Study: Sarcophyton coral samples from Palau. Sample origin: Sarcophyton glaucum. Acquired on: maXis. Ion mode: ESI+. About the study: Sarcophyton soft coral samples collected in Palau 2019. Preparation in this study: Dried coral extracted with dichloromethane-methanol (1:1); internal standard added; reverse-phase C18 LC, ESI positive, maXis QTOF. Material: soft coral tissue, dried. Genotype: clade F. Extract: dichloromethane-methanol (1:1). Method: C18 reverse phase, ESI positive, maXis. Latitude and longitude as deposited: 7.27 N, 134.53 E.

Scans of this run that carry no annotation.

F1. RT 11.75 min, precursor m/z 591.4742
93.037; I=7
95.017; I=33
107.055; I=7
119.056; I=8
121.072; I=6
133.074; I=6
135.088; I=8
145.075; I=9
149.071; I=33
150.074; I=5
159.093; I=6
161.072; I=18
173.109; I=6
175.125; I=9
189.142; I=5
217.141; I=7
285.208; I=11
307.191; I=203
307.248; I=7
308.194; I=40
320.227; I=5
591.474; I=999

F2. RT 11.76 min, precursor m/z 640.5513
84.994; I=190
95.053; I=36
144.078; I=23
151.121; I=44
177.143; I=26
179.156; I=22
195.153; I=34
257.143; I=31
267.252; I=27
268.257; I=30
285.267; I=39
295.178; I=94
297.191; I=191
298.200; I=81
299.191; I=52
300.191; I=23
323.134; I=24
341.203; I=36
356.272; I=21
637.530; I=75
638.540; I=271
640.552; I=999

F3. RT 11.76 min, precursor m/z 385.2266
101.038; I=39
119.057; I=44
120.054; I=36
285.176; I=54
323.184; I=156
324.195; I=93
325.200; I=123
382.760; I=39
383.209; I=582
383.270; I=80
385.228; I=999

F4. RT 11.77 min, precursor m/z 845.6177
158.938; I=15
224.181; I=26
233.065; I=21
251.075; I=43
261.065; I=22
279.072; I=116
280.080; I=28
297.087; I=91
298.087; I=24
317.162; I=16
561.337; I=16
673.460; I=38
674.476; I=16
733.464; I=26
734.496; I=30
781.622; I=27
785.594; I=55
786.592; I=48
841.672; I=25
842.683; I=38
843.662; I=39
845.618; I=999

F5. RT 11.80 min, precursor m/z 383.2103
119.056; I=49
307.141; I=43
323.182; I=196
325.203; I=116
341.205; I=89
383.211; I=999

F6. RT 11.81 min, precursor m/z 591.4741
93.037; I=7
95.017; I=45
107.055; I=6
119.056; I=6
121.073; I=9
131.057; I=8
133.075; I=5
135.089; I=7
145.075; I=8
149.071; I=32
159.093; I=6
161.072; I=13
161.108; I=5
163.089; I=6
285.206; I=9
307.191; I=188
307.248; I=7
308.194; I=40
309.199; I=6
325.202; I=6
335.241; I=5
591.474; I=999

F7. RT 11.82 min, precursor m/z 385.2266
160.996; I=36
169.023; I=34
175.089; I=33
181.063; I=49
323.185; I=78
324.187; I=54
325.205; I=206
383.140; I=46
383.210; I=755
383.271; I=136
385.226; I=999

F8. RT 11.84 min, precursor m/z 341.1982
105.038; I=37
119.057; I=41
123.012; I=49
131.056; I=33
183.042; I=34
273.111; I=32
297.317; I=36
301.161; I=33
339.179; I=159
341.198; I=999

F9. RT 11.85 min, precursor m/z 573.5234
93.035; I=16
121.073; I=15
123.053; I=36
123.086; I=17
137.071; I=31
167.118; I=15
177.108; I=15
179.120; I=351
180.123; I=60
193.137; I=44
293.198; I=25
294.202; I=20
331.250; I=129
332.254; I=36
333.265; I=16
347.243; I=17
349.264; I=289
350.265; I=61
351.270; I=30
517.461; I=17
555.511; I=21
573.523; I=999

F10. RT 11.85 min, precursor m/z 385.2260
109.071; I=39
143.059; I=34
159.054; I=31
185.103; I=30
223.073; I=29
235.118; I=34
237.092; I=45
285.170; I=37
315.181; I=29
319.177; I=32
323.186; I=267
325.200; I=91
327.148; I=37
342.211; I=35
347.167; I=37
383.212; I=641
383.271; I=141
385.226; I=999

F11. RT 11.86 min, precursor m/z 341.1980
135.054; I=30
183.039; I=56
297.128; I=32
301.161; I=28
339.184; I=242
341.197; I=999

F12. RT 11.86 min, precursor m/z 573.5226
69.034; I=14
95.054; I=19
99.049; I=18
123.051; I=31
147.091; I=28
149.108; I=15
161.106; I=15
167.120; I=20
179.121; I=274
180.125; I=73
193.139; I=19
281.198; I=17
289.241; I=23
293.199; I=37
294.200; I=15
303.254; I=17
331.253; I=196
332.258; I=68
349.263; I=301
350.266; I=80
518.458; I=18
573.523; I=999

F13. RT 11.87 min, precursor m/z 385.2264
107.055; I=47
179.085; I=29
269.167; I=28
285.168; I=33
323.185; I=157
324.184; I=42
325.202; I=146
383.163; I=52
383.210; I=613
383.264; I=88
385.226; I=999

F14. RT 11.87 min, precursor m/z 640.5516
84.995; I=134
95.053; I=23
97.070; I=28
144.077; I=65
177.142; I=81
193.136; I=56
195.157; I=31
261.095; I=44
267.255; I=30
285.263; I=37
295.177; I=41
297.193; I=175
298.199; I=41
299.185; I=52
325.200; I=36
341.199; I=21
356.272; I=30
356.339; I=25
637.518; I=45
638.537; I=340
638.637; I=27
640.550; I=999

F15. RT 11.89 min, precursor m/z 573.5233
123.052; I=27
135.092; I=13
147.093; I=13
161.110; I=13
177.107; I=14
179.121; I=316
180.123; I=43
193.143; I=15
275.185; I=16
281.198; I=14
293.199; I=60
307.211; I=13
331.251; I=183
332.249; I=24
349.263; I=234
350.271; I=81
517.461; I=32
518.456; I=22
555.516; I=13
571.463; I=12
571.501; I=13
573.522; I=999

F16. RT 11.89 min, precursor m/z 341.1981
123.011; I=42
205.988; I=60
209.062; I=45
275.116; I=45
339.180; I=175
341.197; I=999

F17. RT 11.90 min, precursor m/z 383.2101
169.071; I=49
177.064; I=52
181.067; I=53
197.058; I=54
197.112; I=54
209.059; I=73
214.150; I=48
323.190; I=198
324.190; I=57
325.203; I=89
341.207; I=52
342.201; I=94
381.185; I=140
383.210; I=999

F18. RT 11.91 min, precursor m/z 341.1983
197.059; I=42
204.040; I=35
280.251; I=33
339.183; I=139
341.198; I=999

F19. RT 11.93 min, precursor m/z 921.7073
309.263; I=12
310.271; I=12
593.193; I=5
625.219; I=48
626.225; I=18
627.220; I=20
628.227; I=5
643.234; I=39
645.232; I=8
646.247; I=6
854.710; I=6
903.519; I=6
918.696; I=10
918.765; I=8
919.682; I=6
921.707; I=999

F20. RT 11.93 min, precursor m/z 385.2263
105.044; I=43
133.074; I=57
147.091; I=38
169.020; I=44
179.053; I=41
309.109; I=36
323.159; I=40
323.193; I=153
325.202; I=103
383.210; I=637
383.273; I=76
385.224; I=999

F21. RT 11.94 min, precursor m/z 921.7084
309.266; I=16
310.270; I=13
311.272; I=7
355.069; I=5
583.211; I=7
591.478; I=6
593.186; I=7
625.226; I=82
626.221; I=16
627.211; I=21
628.225; I=10
642.221; I=6
643.226; I=24
644.237; I=12
645.231; I=20
646.234; I=7
855.656; I=6
903.521; I=10
905.520; I=6
919.657; I=7
919.721; I=7
921.709; I=999

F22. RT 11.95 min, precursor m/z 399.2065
197.058; I=21
209.058; I=19
339.288; I=18
397.290; I=23
399.207; I=999

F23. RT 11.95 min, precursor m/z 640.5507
84.995; I=117
95.055; I=17
111.092; I=14
165.139; I=23
177.141; I=17
193.140; I=14
195.150; I=29
196.154; I=17
261.094; I=191
285.267; I=23
295.176; I=87
297.193; I=206
298.199; I=40
299.193; I=37
303.275; I=20
356.280; I=23
575.505; I=24
624.529; I=16
637.536; I=28
638.400; I=21
638.535; I=296
640.553; I=999

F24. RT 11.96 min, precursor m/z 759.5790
83.051; I=9
135.091; I=10
147.089; I=18
149.109; I=10
161.111; I=17
173.109; I=10
311.262; I=26
349.268; I=9
369.344; I=11
371.246; I=8
383.354; I=14
409.374; I=19
410.378; I=9
423.188; I=12
535.324; I=37
647.448; I=122
648.453; I=49
649.452; I=13
756.618; I=14
757.607; I=47
757.652; I=32
759.578; I=999

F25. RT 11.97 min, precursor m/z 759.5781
95.053; I=9
109.070; I=8
121.072; I=8
147.090; I=12
149.109; I=7
161.109; I=7
175.127; I=9
243.191; I=8
255.195; I=10
375.238; I=8
423.193; I=11
535.321; I=34
536.330; I=11
647.454; I=118
648.455; I=35
649.456; I=17
756.624; I=10
757.382; I=8
757.571; I=17
757.613; I=16
757.643; I=20
759.578; I=999

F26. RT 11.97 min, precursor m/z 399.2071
329.158; I=39
339.182; I=36
341.158; I=36
341.198; I=27
397.196; I=27
397.287; I=31
399.208; I=999

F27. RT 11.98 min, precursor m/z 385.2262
135.090; I=50
181.060; I=42
195.077; I=42
285.162; I=62
323.188; I=86
324.193; I=52
325.202; I=198
383.210; I=812
383.275; I=96
385.225; I=999

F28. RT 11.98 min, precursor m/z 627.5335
84.998; I=9
163.124; I=11
197.056; I=11
209.060; I=16
219.081; I=24
284.244; I=9
311.212; I=10
323.132; I=14
323.195; I=11
325.202; I=49
356.336; I=9
371.094; I=11
600.550; I=14
606.617; I=31
607.615; I=9
624.028; I=15
624.532; I=35
625.301; I=30
625.402; I=9
625.441; I=10
625.532; I=36
627.532; I=999

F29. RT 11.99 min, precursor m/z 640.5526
84.994; I=148
95.052; I=35
175.125; I=33
177.141; I=43
193.136; I=36
195.149; I=25
261.096; I=100
267.256; I=49
285.266; I=63
295.176; I=54
296.180; I=28
297.194; I=230
298.195; I=78
299.193; I=26
356.276; I=44
356.345; I=20
497.427; I=19
575.503; I=40
607.620; I=21
637.529; I=58
638.537; I=347
640.551; I=999

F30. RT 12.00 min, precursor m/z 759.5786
123.089; I=6
135.090; I=11
147.090; I=7
149.109; I=5
159.093; I=6
175.129; I=6
255.193; I=8
311.265; I=7
383.360; I=13
423.191; I=12
517.309; I=11
535.321; I=39
536.334; I=10
537.333; I=8
591.490; I=6
647.448; I=145
648.453; I=81
649.458; I=22
756.648; I=7
757.587; I=15
757.662; I=13
759.579; I=999

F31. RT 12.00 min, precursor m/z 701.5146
135.090; I=13
186.126; I=14
293.123; I=999
294.126; I=142
295.129; I=17
308.283; I=15
321.155; I=29
336.322; I=15
359.284; I=48
360.297; I=12
400.317; I=16
699.538; I=26
701.513; I=889

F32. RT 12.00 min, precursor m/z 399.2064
131.059; I=26
237.090; I=22
339.182; I=97
379.315; I=24
397.190; I=58
399.207; I=999

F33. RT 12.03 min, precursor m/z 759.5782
95.053; I=7
147.987; I=10
161.108; I=12
177.138; I=10
215.163; I=7
216.902; I=7
243.197; I=8
255.197; I=12
295.229; I=9
311.264; I=11
409.374; I=7
517.313; I=9
535.320; I=34
536.322; I=8
627.530; I=8
647.451; I=127
648.457; I=68
649.452; I=11
756.599; I=11
757.359; I=8
757.606; I=32
759.577; I=999

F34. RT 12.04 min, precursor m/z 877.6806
90.943; I=5
158.941; I=6
224.185; I=6
309.265; I=18
310.265; I=6
451.261; I=5
685.475; I=5
743.621; I=7
788.589; I=6
811.473; I=14
812.469; I=7
813.635; I=5
831.545; I=6
874.566; I=5
874.670; I=6
875.664; I=9
877.680; I=999

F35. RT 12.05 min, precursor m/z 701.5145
293.123; I=999
294.126; I=140
295.130; I=15
359.287; I=28
701.513; I=763

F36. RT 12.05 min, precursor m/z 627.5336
84.996; I=6
99.012; I=18
121.071; I=6
158.940; I=10
226.936; I=14
237.087; I=7
311.206; I=9
323.131; I=5
325.202; I=15
355.061; I=13
599.539; I=14
600.538; I=7
606.618; I=11
607.626; I=6
624.033; I=7
624.528; I=16
625.306; I=10
625.522; I=9
627.533; I=999

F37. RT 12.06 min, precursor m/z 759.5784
97.069; I=11
105.040; I=7
109.071; I=7
135.088; I=12
161.109; I=11
184.050; I=12
215.161; I=8
255.198; I=8
311.258; I=9
349.262; I=7
383.355; I=8
409.377; I=12
423.188; I=11
535.325; I=42
536.330; I=10
647.449; I=97
648.456; I=39
649.461; I=9
756.606; I=12
757.395; I=15
757.612; I=27
759.578; I=999

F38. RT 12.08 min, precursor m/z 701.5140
293.123; I=999
294.126; I=134
295.129; I=20
359.286; I=48
360.291; I=11
701.514; I=752

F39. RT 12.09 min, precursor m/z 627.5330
84.993; I=15
90.942; I=21
99.012; I=32
158.940; I=27
181.062; I=18
209.056; I=19
311.213; I=29
325.204; I=43
326.204; I=38
344.249; I=18
355.063; I=19
559.133; I=18
599.543; I=20
600.540; I=16
606.628; I=56
607.620; I=23
624.033; I=41
624.531; I=44
625.300; I=32
625.531; I=30
625.624; I=17
627.533; I=999

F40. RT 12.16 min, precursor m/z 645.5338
97.069; I=35
121.073; I=38
126.003; I=35
135.089; I=36
256.248; I=49
262.238; I=181
263.239; I=42
264.253; I=724
265.256; I=168
280.250; I=336
281.253; I=55
500.480; I=263
501.482; I=98
502.494; I=922
503.498; I=376
504.502; I=53
518.490; I=274
519.493; I=108
520.505; I=999
521.510; I=369
522.513; I=82
627.523; I=60

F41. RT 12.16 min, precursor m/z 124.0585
65.996; I=49
79.019; I=63
80.015; I=60
82.030; I=53
83.025; I=295
84.010; I=159
107.029; I=90
124.059; I=999

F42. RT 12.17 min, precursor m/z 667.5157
101.041; I=30
129.975; I=190
147.988; I=995
148.991; I=28
158.941; I=33
200.933; I=22
226.934; I=53
520.511; I=20
540.472; I=259
541.478; I=64
542.489; I=725
543.493; I=297
544.493; I=50
558.484; I=221
559.490; I=92
560.501; I=769
561.504; I=288
562.505; I=47
649.506; I=26
664.534; I=27
665.502; I=284
667.516; I=999

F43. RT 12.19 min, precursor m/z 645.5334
95.052; I=34
121.073; I=56
126.003; I=43
135.090; I=45
256.248; I=68
262.238; I=230
263.241; I=48
264.253; I=827
265.256; I=185
280.250; I=396
281.253; I=86
500.478; I=324
501.483; I=121
502.495; I=999
503.498; I=398
504.502; I=78
518.490; I=310
519.492; I=119
520.506; I=934
521.509; I=384
522.514; I=83
627.523; I=38

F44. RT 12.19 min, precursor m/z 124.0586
65.998; I=36
79.021; I=32
80.015; I=37
83.026; I=277
84.029; I=18
95.028; I=21
106.035; I=67
107.030; I=150
108.035; I=36
122.055; I=43
124.058; I=999

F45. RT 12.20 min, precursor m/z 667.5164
90.942; I=18
129.976; I=225
147.988; I=999
158.939; I=64
166.001; I=21
200.936; I=22
226.933; I=120
362.923; I=21
502.497; I=27
520.508; I=31
540.473; I=254
541.476; I=78
542.489; I=636
543.492; I=251
544.499; I=38
558.484; I=272
559.490; I=93
560.499; I=746
561.504; I=270
562.507; I=60
665.501; I=284
667.515; I=817

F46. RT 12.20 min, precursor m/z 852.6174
85.067; I=97
99.085; I=63
113.101; I=45
158.941; I=79
184.051; I=237
226.934; I=252
243.924; I=39
253.273; I=46
310.914; I=58
362.920; I=69
378.908; I=95
425.292; I=61
428.308; I=64
446.900; I=58
447.895; I=56
665.587; I=102
666.595; I=49
667.604; I=999
668.607; I=561
669.613; I=123
849.727; I=57
850.666; I=36

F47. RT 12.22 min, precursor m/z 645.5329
95.053; I=34
109.070; I=30
121.072; I=32
135.089; I=30
256.247; I=37
262.238; I=260
263.242; I=56
264.253; I=766
265.256; I=153
280.249; I=424
281.254; I=75
500.479; I=437
501.483; I=146
502.495; I=935
503.498; I=380
504.501; I=67
518.490; I=444
519.494; I=130
520.506; I=999
521.508; I=378
522.511; I=54
627.523; I=49

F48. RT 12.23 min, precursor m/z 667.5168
101.940; I=39
129.975; I=135
147.988; I=999
148.992; I=35
165.999; I=25
502.498; I=30
539.522; I=32
540.473; I=255
541.477; I=75
542.487; I=607
543.491; I=288
544.496; I=41
545.499; I=18
558.483; I=354
559.488; I=113
560.500; I=689
561.503; I=271
562.507; I=61
622.031; I=41
647.491; I=21
665.501; I=298
667.517; I=744

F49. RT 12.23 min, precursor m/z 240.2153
69.034; I=114
83.051; I=62
97.065; I=62
100.080; I=158
109.071; I=95
116.942; I=61
125.103; I=98
128.953; I=67
142.132; I=74
155.948; I=65
190.851; I=74
192.887; I=76
198.167; I=60
198.201; I=999
199.206; I=189
218.850; I=53
240.215; I=156

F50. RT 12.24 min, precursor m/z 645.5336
83.051; I=48
95.053; I=46
121.073; I=52
126.004; I=50
256.250; I=69
262.238; I=368
263.241; I=71
264.254; I=942
265.256; I=184
280.249; I=478
281.253; I=88
500.480; I=517
501.482; I=194
502.494; I=981
503.498; I=406
504.503; I=63
518.490; I=517
519.493; I=177
520.506; I=999
521.509; I=419
522.512; I=83
627.521; I=44

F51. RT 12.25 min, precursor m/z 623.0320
289.930; I=53
331.943; I=92
351.950; I=75
353.947; I=47
393.964; I=144
413.969; I=100
415.965; I=104
455.982; I=164
457.977; I=59
475.988; I=166
477.985; I=268
478.984; I=47
540.004; I=842
541.005; I=71
558.015; I=248
559.015; I=44
623.031; I=999

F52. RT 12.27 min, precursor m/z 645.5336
95.052; I=44
109.071; I=39
121.073; I=67
126.004; I=44
256.248; I=60
262.238; I=343
263.242; I=80
264.254; I=706
265.257; I=160
280.249; I=393
281.253; I=82
500.478; I=537
501.482; I=180
502.495; I=958
503.498; I=438
504.500; I=42
518.490; I=546
519.493; I=206
520.506; I=999
521.509; I=369
522.513; I=62
627.521; I=52

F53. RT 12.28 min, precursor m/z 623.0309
289.929; I=47
329.948; I=42
331.943; I=81
351.952; I=46
353.946; I=37
393.962; I=156
413.969; I=114
415.966; I=119
455.982; I=146
457.978; I=41
475.989; I=172
477.985; I=301
478.983; I=39
540.004; I=857
541.005; I=106
558.016; I=269
623.032; I=999

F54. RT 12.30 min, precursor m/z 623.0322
269.921; I=38
287.933; I=39
289.929; I=51
291.926; I=46
331.943; I=119
351.950; I=60
352.936; I=37
353.947; I=45
373.957; I=54
391.965; I=39
393.963; I=200
413.969; I=132
415.966; I=124
455.983; I=165
457.977; I=66
475.990; I=204
477.985; I=342
540.004; I=877
541.006; I=96
558.014; I=263
559.017; I=43
623.031; I=999

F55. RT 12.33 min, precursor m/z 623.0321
289.930; I=37
331.943; I=92
351.950; I=51
353.946; I=37
373.955; I=38
393.964; I=172
413.970; I=104
415.965; I=81
455.983; I=135
457.980; I=55
475.989; I=169
477.984; I=284
540.004; I=763
541.007; I=71
558.016; I=228
623.032; I=999

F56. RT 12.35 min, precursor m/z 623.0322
289.929; I=42
331.943; I=70
351.950; I=70
353.945; I=38
393.963; I=155
395.960; I=38
413.969; I=100
415.965; I=96
455.982; I=141
457.977; I=40
475.990; I=152
477.984; I=293
540.004; I=760
541.008; I=91
558.016; I=224
623.032; I=999

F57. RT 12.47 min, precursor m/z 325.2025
170.842; I=193
171.842; I=113
172.838; I=330
188.856; I=233
190.852; I=308
198.852; I=93
200.852; I=260
201.849; I=84
206.866; I=253
208.863; I=467
218.850; I=183
220.865; I=104
222.845; I=99
224.881; I=338
225.878; I=114
226.875; I=692
236.861; I=124
244.849; I=165
246.849; I=127
262.861; I=138
323.184; I=131
325.201; I=999
